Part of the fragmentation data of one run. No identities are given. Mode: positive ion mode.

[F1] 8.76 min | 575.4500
strong (>30%): 317.208 318.211
medium (5-30%): 319.214 475.366 556.441 575.452
weak (<5%): 474.363 557.437

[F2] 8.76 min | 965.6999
strong (>30%): 653.474 669.469 685.463
medium (5-30%): 637.479 654.478 655.488 667.453 670.472 671.484 835.603 837.587 853.615 855.594 947.692

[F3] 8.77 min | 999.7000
strong (>30%): 827.598 855.594 869.577 881.610 911.618 939.655 981.697
medium (5-30%): 655.490 825.585 828.602 853.612 912.622 925.635 982.702

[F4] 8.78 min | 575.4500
strong (>30%): 317.208 318.211
medium (5-30%): 319.214 474.363 475.366 556.439 575.448
weak (<5%): 263.235 319.262 557.441

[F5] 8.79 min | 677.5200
strong (>30%): 546.384 677.525
medium (5-30%): 321.240 322.243 337.234 338.238 377.266 378.270 520.370 534.384 545.380 547.388 658.510 659.513

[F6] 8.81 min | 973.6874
strong (>30%): 801.584 829.579 855.594 885.604 913.636 955.682
medium (5-30%): 629.475 717.454 799.569 827.600 843.594 873.603 899.620 939.688

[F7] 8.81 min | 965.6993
strong (>30%): 653.477 654.480 669.471 670.475 671.486 685.465 686.469 948.700 949.710
medium (5-30%): 813.586 836.602 837.592 838.593 878.621

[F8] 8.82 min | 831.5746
strong (>30%): 552.273 553.280
medium (5-30%): 554.283

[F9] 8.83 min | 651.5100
strong (>30%): 394.265 519.364 520.368 521.372 632.494 633.498
medium (5-30%): 337.234 338.238 393.261 395.268 478.358 494.353 508.369 651.510

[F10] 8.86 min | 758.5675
strong (>30%): 480.368 496.365 498.378 573.487 603.534 670.510 671.521
medium (5-30%): 236.148 478.354 502.330 617.518
weak (<5%): 473.201 575.497 684.551

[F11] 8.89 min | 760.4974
strong (>30%): 480.368 498.379 575.503
medium (5-30%): 236.149 481.372 499.382 576.506 673.539
weak (<5%): 439.221 504.246

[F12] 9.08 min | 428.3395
strong (>30%): 271.153 315.179 383.278
medium (5-30%): 299.148 316.183
weak (<5%): 165.091 209.117 409.310

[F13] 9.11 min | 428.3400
strong (>30%): 271.153 315.179 383.278
medium (5-30%): 299.148 316.182
weak (<5%): 165.090

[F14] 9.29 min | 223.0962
strong (>30%): 135.080 176.984 179.000 194.995 199.971 207.032 209.011
medium (5-30%): 117.052 198.967 200.016 204.977 205.050 209.966
weak (<5%): 80.964

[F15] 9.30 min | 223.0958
strong (>30%): 194.995 198.968 207.032
medium (5-30%): 135.080 165.054 176.984 178.122 179.000 180.957 199.971 200.949 208.964 209.011 216.979

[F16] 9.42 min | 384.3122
strong (>30%): 227.128 255.123 272.158
medium (5-30%): 133.086 207.047 255.147 271.154 339.822 341.062 343.081 355.815 357.832 367.198 373.829

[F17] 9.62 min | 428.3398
strong (>30%): 271.154 315.180 383.279
medium (5-30%): 299.148 316.183
weak (<5%): 165.091

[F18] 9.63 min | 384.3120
strong (>30%): 227.127 255.122 272.157
medium (5-30%): 271.154 321.811 325.068 339.820 341.063 357.833 373.827
weak (<5%): 113.960 123.023 313.956 341.393

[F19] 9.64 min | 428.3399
strong (>30%): 271.154 315.180 383.279
medium (5-30%): 299.149 316.183
weak (<5%): 165.091 209.117

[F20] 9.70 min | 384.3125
strong (>30%): 227.127 255.122 272.157
medium (5-30%): 165.091 271.154 339.822 341.065 355.816 367.197 373.828
weak (<5%): 276.324 280.731 351.963 355.855

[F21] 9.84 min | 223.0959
strong (>30%): 135.080 176.984 179.000 194.995 207.032 209.011
medium (5-30%): 171.853 179.127 199.972 204.978 210.990
weak (<5%): 102.896 198.969 217.256

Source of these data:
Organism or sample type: Aspergillus sp. 3G and Phellinus noxius
MS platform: LTQ Orbitrap Elite
Preparation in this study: Coculture extract analysed by LC-MS/MS on an LTQ Orbitrap Elite in positive mode.
Sample: treatment: co-culture with Phellinus noxius; strain: 3G; method: positive mode, LTQ Orbitrap Elite
Dataset: Aspergillus 3G cocultured with Phellinus noxius
